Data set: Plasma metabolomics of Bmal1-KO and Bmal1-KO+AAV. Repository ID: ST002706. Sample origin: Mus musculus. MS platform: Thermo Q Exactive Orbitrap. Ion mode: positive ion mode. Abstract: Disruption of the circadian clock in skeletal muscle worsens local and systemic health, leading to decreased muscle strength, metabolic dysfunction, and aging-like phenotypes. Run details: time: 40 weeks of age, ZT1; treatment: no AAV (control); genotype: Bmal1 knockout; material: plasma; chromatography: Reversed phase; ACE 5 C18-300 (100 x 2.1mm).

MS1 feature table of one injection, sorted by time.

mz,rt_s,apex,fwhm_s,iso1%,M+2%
847.323,42,8.8e4,1,69,-
982.797,42,8.6e4,1,-,-
673.846,42,8.6e4,2,-,-
854.810,42,7.8e5,1,17,13
974.811,42,6.0e5,2,21,-
744.842,42,5.4e5,1,19,-
710.849,42,5.3e5,1,19,-
668.868,42,5.3e5,2,-,-
676.855,42,5.2e5,1,14,-
642.862,42,4.3e5,2,16,-
778.836,42,3.9e5,1,26,-
804.845,42,3.4e5,2,-,-
812.830,42,3.3e5,2,-,-
608.868,42,2.7e5,2,-,-
600.880,42,2.7e5,2,-,-
990.785,42,2.6e5,1,-,-
872.833,42,2.3e5,1,-,-
846.823,42,2.3e5,1,27,-
820.816,42,2.2e5,1,-,-
940.820,42,1.9e5,1,-,-
914.812,42,1.8e5,1,-,-
745.344,42,1.4e5,1,73,-
669.369,42,1.4e5,2,-,-
167.106,42,1.4e5,40,-,-
677.355,42,1.3e5,1,57,-
888.804,42,1.2e5,2,-,-
635.375,42,1.2e5,1,-,-
155.067,42,1.2e5,6,-,-
711.350,42,1.2e5,1,88,-
726.820,42,1.1e5,1,-,-
779.337,42,1.1e5,1,95,-
193.119,42,1.1e5,6,-,-
703.362,42,1.0e5,2,-,-
805.344,42,1.0e5,1,-,-
616.853,42,1.0e5,1,-,-
813.331,42,9.6e4,1,-,-
192.909,42,8.8e4,1,-,-
275.161,42,8.5e4,6,-,-
394.873,42,6.6e5,2,-,-
462.860,42,6.5e5,2,8,16
736.856,42,5.0e5,1,12,-
141.088,42,4.7e5,6,-,-
922.798,42,4.6e5,1,21,-
530.847,42,3.1e5,1,-,-
684.842,42,2.5e5,1,35,-
734.807,42,2.4e5,1,-,-
880.818,42,2.4e5,1,-,-
185.041,42,1.8e5,5,-,-
165.088,42,1.7e5,5,-,-
948.804,42,1.6e5,1,-,-
737.357,42,1.3e5,1,48,-
237.146,42,1.3e5,6,-,-
870.782,42,1.2e5,1,-,-
171.099,42,1.2e5,6,-,-
574.874,42,1.1e5,1,-,-
190.911,42,4.7e5,4,-,-
326.885,42,4.4e5,2,-,-
108.949,42,3.2e5,3,-,-
598.834,42,2.3e5,1,-,-
666.822,42,2.1e5,1,-,-
697.847,42,2.1e5,1,31,-
393.081,42,1.5e5,5,-,-
802.794,42,1.4e5,1,-,-
396.872,42,1.2e5,1,-,-
164.920,42,1.0e5,1,-,-
828.807,43,8.4e5,1,-,-
626.843,43,6.0e5,1,-,-
708.808,43,5.8e5,1,-,-
572.832,43,5.8e5,1,-,-
640.819,43,5.2e5,1,-,-
896.794,43,4.8e5,1,-,-
776.794,43,4.4e5,1,-,-
574.830,43,2.4e5,1,-,-
964.783,43,2.3e5,1,-,-
642.816,43,1.7e5,1,-,-
912.770,43,1.7e5,1,-,-
658.839,43,1.4e5,1,-,-
164.930,43,9.6e4,1,-,-
193.083,43,9.2e4,4,-,-
504.845,43,7.9e5,1,-,-
750.791,43,6.7e5,1,-,-
558.855,43,6.6e5,1,-,-
616.813,43,6.5e5,1,-,-
438.855,43,6.4e5,1,-,-
684.800,43,5.1e5,1,-,-
818.778,43,4.3e5,1,-,-
506.842,43,3.3e5,1,-,-
630.791,43,3.2e5,1,-,-
452.831,43,2.0e5,1,-,-
588.807,43,1.4e5,1,-,-
454.829,43,1.0e5,1,-,-
520.818,43,9.9e4,1,-,-
548.826,43,8.2e5,1,-,-
604.787,43,7.2e5,1,-,-
494.816,43,6.5e5,1,-,-
672.775,43,6.2e5,1,-,-
606.784,43,6.1e5,1,-,-
674.771,43,6.0e5,1,-,-
740.763,43,4.9e5,1,-,-
732.730,43,4.8e5,1,-,-
